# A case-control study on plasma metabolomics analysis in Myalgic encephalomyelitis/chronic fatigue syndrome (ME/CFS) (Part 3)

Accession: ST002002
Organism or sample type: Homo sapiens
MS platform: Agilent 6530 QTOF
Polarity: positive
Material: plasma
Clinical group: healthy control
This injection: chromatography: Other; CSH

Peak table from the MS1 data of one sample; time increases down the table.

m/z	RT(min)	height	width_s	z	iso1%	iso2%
963.909	11.62	4.2e3	6	-	-	-
138.123	11.62	3.0e3	7	-	-	-
885.787	11.62	2.6e3	7	1	79	-
356.347	11.64	3.3e3	8	-	-	-
134.099	11.64	2.6e3	21	-	-	-
435.321	11.65	4.3e3	7	-	-	-
456.455	11.65	3.9e3	4	-	-	-
300.285	11.65	3.9e3	36	-	-	-
470.469	11.65	3.1e3	3	-	-	-
748.034	11.65	2.6e3	7	-	-	-
200.073	11.65	2.4e3	16	-	-	-
1028.955	11.65	2.4e3	7	1	92	-
283.264	11.65	2.3e3	2	-	-	-
228.104	11.66	5.6e3	26	-	-	-
300.147	11.66	4.4e3	7	-	-	-
254.241	11.66	3.2e3	12	-	-	-
545.930	11.66	2.8e3	3	-	-	-
958.878	11.68	7.0e3	7	-	-	-
796.776	11.68	6.5e3	7	1	28	-
984.896	11.68	2.9e3	9	-	-	-
960.869	11.69	4.1e3	5	-	-	-
383.327	11.69	2.7e3	4	-	-	-
353.250	11.69	2.4e3	4	-	-	-
238.212	11.71	4.9e3	14	-	-	-
732.660	11.71	4.2e3	5	-	-	-
381.284	11.72	5.9e3	16	-	-	-
737.695	11.72	5.8e3	6	-	-	-
252.227	11.72	4.3e3	7	-	-	-
782.761	11.72	3.5e3	14	-	-	-
790.614	11.72	3.2e3	4	-	-	-
745.626	11.73	7.8e3	7	1	63	27
903.526	11.73	4.5e3	4	-	-	-
494.409	11.73	2.7e3	17	-	-	-
272.260	11.73	2.5e3	2	-	-	-
905.523	11.74	4.9e3	4	1	52	-
313.288	11.74	4.6e3	6	-	-	-
188.055	11.74	3.9e3	19	-	-	-
934.911	11.74	2.6e3	3	1	71	-
464.370	11.75	7.6e3	6	-	-	-
864.834	11.75	6.5e3	5	1	54	-
386.375	11.75	5.4e3	6	-	-	-
242.120	11.75	4.5e3	8	-	-	-
161.130	11.75	3.5e3	6	-	-	-
890.849	11.75	3.2e3	7	1	84	-
233.225	11.75	3.1e3	3	-	-	-
778.595	11.75	2.8e3	7	-	-	-
1494.272	11.75	2.6e3	5	1	120	-
663.452	11.76	5.6e3	14	1	53	-
920.863	11.76	4.5e3	6	-	-	-
219.210	11.76	3.6e3	5	-	-	-
175.147	11.76	2.4e3	6	-	-	-
565.556	11.76	2.3e3	3	-	-	-
257.227	11.76	3.5e3	5	-	-	-
275.278	11.76	2.8e3	4	-	-	-
368.270	11.77	5.1e3	10	-	-	-
413.265	11.78	7.0e3	33	-	-	-
302.145	11.78	4.8e3	52	-	-	-
946.875	11.78	3.5e3	7	1	89	-
894.849	11.78	3.3e3	7	-	-	-
1431.354	11.78	3.0e3	8	1	115	59
196.864	11.79	3.2e3	11	-	-	-
353.251	11.79	3.1e3	10	-	-	-
414.268	11.80	3.8e3	6	-	-	-
754.719	11.80	2.3e3	5	-	-	-
138.906	11.81	4.5e3	26	-	-	-
435.318	11.81	4.4e3	3	-	-	-
140.903	11.81	3.1e3	6	-	-	-
230.136	11.81	2.5e3	8	-	-	-
249.249	11.81	2.3e3	3	-	-	-
140.125	11.82	2.4e3	13	-	-	-
138.127	11.83	3.9e3	19	-	-	-
254.822	11.83	2.9e3	5	-	-	-
265.147	11.83	2.5e3	5	-	-	-
414.277	11.83	2.5e3	4	-	-	-
739.723	11.84	2.8e3	5	-	-	-
524.885	11.84	2.8e3	8	-	-	-
738.707	11.85	4.7e3	13	1	72	31
303.307	11.85	3.2e3	36	-	-	-
275.275	11.85	3.1e3	21	-	-	-
242.125	11.85	2.9e3	3	-	-	-
797.786	11.85	2.5e3	6	-	-	-
145.177	11.85	2.4e3	6	-	-	-
934.880	11.86	9.5e3	5	1	89	51
1004.956	11.86	8.1e3	4	1	63	32
978.938	11.86	7.4e3	5	1	85	-
1030.972	11.86	5.5e3	4	1	72	-
1018.969	11.86	5.4e3	4	1	61	-
592.958	11.86	4.6e3	9	-	-	-
987.913	11.86	4.4e3	4	1	41	-
136.066	11.86	3.4e3	5	-	-	-
426.203	11.86	3.1e3	8	-	-	-
822.800	11.86	3.1e3	9	1	75	-
964.924	11.86	2.6e3	10	-	-	-
992.953	11.86	6.0e3	4	1	63	30
778.605	11.86	3.0e3	8	-	-	-
1056.984	11.86	2.6e3	6	1	67	-
545.935	11.86	2.5e3	3	-	-	-
187.059	11.87	5.4e3	18	-	-	-
1044.982	11.87	4.0e3	4	1	77	-
440.217	11.87	3.2e3	18	-	-	-
990.933	11.87	2.4e3	3	1	63	-
435.323	11.88	4.3e3	9	-	-	-
199.174	11.88	3.5e3	7	-	-	-
578.942	11.88	2.4e3	8	-	-	-
766.582	11.88	2.4e3	10	-	-	-
300.144	11.89	4.5e3	13	-	-	-
1057.982	11.89	2.7e3	4	-	-	-
986.909	11.90	4.8e3	5	-	-	-
435.320	11.90	4.3e3	47	-	-	-
254.825	11.90	3.1e3	5	-	-	-
544.922	11.90	3.0e3	11	-	-	-
242.123	11.90	3.0e3	4	-	-	-
751.562	11.90	1.0e4	104	-	-	-
453.229	11.90	5.2e3	20	-	-	-
796.774	11.91	2.6e3	5	-	-	-
134.098	11.91	2.5e3	5	-	-	-
338.232	11.91	2.5e3	28	-	-	-
764.576	11.92	9.9e3	107	-	-	-
748.039	11.92	2.6e3	16	-	-	-
383.327	11.92	2.4e3	8	-	-	-
922.874	11.93	4.9e3	8	-	-	-
300.151	11.93	3.8e3	2	-	-	-
265.144	11.93	3.5e3	4	-	-	-
186.991	11.93	3.2e3	10	-	-	-
607.971	11.93	3.0e3	9	-	-	-
198.861	11.93	3.0e3	15	-	-	-
948.894	11.93	2.7e3	4	-	-	-
368.421	11.93	2.4e3	11	-	-	-
314.778	11.93	2.3e3	11	-	-	-
550.626	11.94	4.1e3	28	-	-	-
256.820	11.94	3.8e3	26	-	-	-
924.011	11.94	3.0e3	46	-	-	-
975.912	11.94	2.7e3	5	-	-	-
494.408	11.94	2.6e3	2	-	-	-
753.719	11.95	3.5e3	6	1	53	-
836.818	11.96	3.6e3	4	1	45	-
254.242	11.97	3.6e3	11	-	-	-
258.099	11.97	2.9e3	15	-	-	-
1006.968	11.99	4.2e3	4	1	47	-
752.564	11.99	4.0e3	59	-	-	-
1047.007	11.99	3.4e3	4	1	72	-
962.906	12.00	1.0e4	3	1	67	-
936.893	12.00	6.0e3	4	1	83	32
1032.979	12.00	5.5e3	2	1	80	38
252.228	12.00	5.3e3	16	-	-	-
664.459	12.00	2.7e3	12	-	-	-
315.236	12.00	2.5e3	12	-	-	-
988.928	12.00	7.3e3	4	1	60	-
302.146	12.00	3.6e3	7	-	-	-
1059.004	12.00	3.5e3	3	-	-	-
894.847	12.00	3.5e3	18	-	-	-
450.354	12.00	3.3e3	9	-	-	-
247.016	12.00	2.9e3	8	-	-	-
242.122	12.00	2.8e3	7	-	-	-
323.195	12.00	2.5e3	21	-	-	-
1046.995	12.00	2.5e3	5	1	99	-
1092.926	12.00	2.5e3	7	1	91	42
186.994	12.01	3.2e3	6	-	-	-
393.293	12.01	3.0e3	5	-	-	-
1020.979	12.01	2.9e3	5	1	85	-
167.151	12.01	2.8e3	13	-	-	-
283.264	12.02	2.5e3	6	-	-	-
666.618	12.03	3.6e3	23	-	-	-
920.872	12.03	2.3e3	4	-	-	-
950.908	12.04	4.3e3	10	1	77	-
1351.127	12.04	2.4e3	3	-	-	-
874.785	12.05	2.9e3	13	-	-	-
258.097	12.05	2.7e3	4	-	-	-
255.236	12.05	9.0e3	22	-	-	-
269.251	12.05	3.8e3	10	-	-	-
946.892	12.05	3.1e3	6	1	94	-
506.418	12.05	2.5e3	16	-	-	-
252.226	12.06	4.8e3	8	-	-	-
254.822	12.06	3.1e3	12	-	-	-
750.703	12.06	2.6e3	9	-	-	-
964.922	12.07	3.5e3	8	1	87	26
881.834	12.07	3.5e3	11	-	-	-
1016.954	12.07	2.3e3	2	-	-	-
765.578	12.08	6.3e3	104	1	45	-
990.942	12.08	6.0e3	4	1	58	-
593.961	12.08	2.6e3	5	-	-	-
198.863	12.08	2.5e3	6	-	-	-
1061.019	12.08	2.3e3	3	1	71	-
300.288	12.09	2.9e3	4	-	-	-
876.802	12.10	3.4e3	18	-	-	-
1033.869	12.10	3.0e3	7	-	-	-
536.909	12.10	2.6e3	4	-	-	-
140.125	12.10	2.4e3	4	-	-	-
531.332	12.10	2.3e3	10	-	-	-
894.841	12.10	3.5e3	5	1	72	-
950.901	12.10	3.0e3	4	-	-	-
314.778	12.10	3.0e3	7	-	-	-
1032.866	12.10	2.8e3	7	-	-	-
824.770	12.11	3.8e3	19	1	63	-
923.885	12.11	3.2e3	6	-	-	-
560.948	12.11	3.2e3	7	-	-	-
249.250	12.11	3.1e3	6	-	-	-
524.888	12.11	2.7e3	4	-	-	-
453.227	12.11	2.4e3	21	-	-	-
258.102	12.11	2.3e3	7	-	-	-
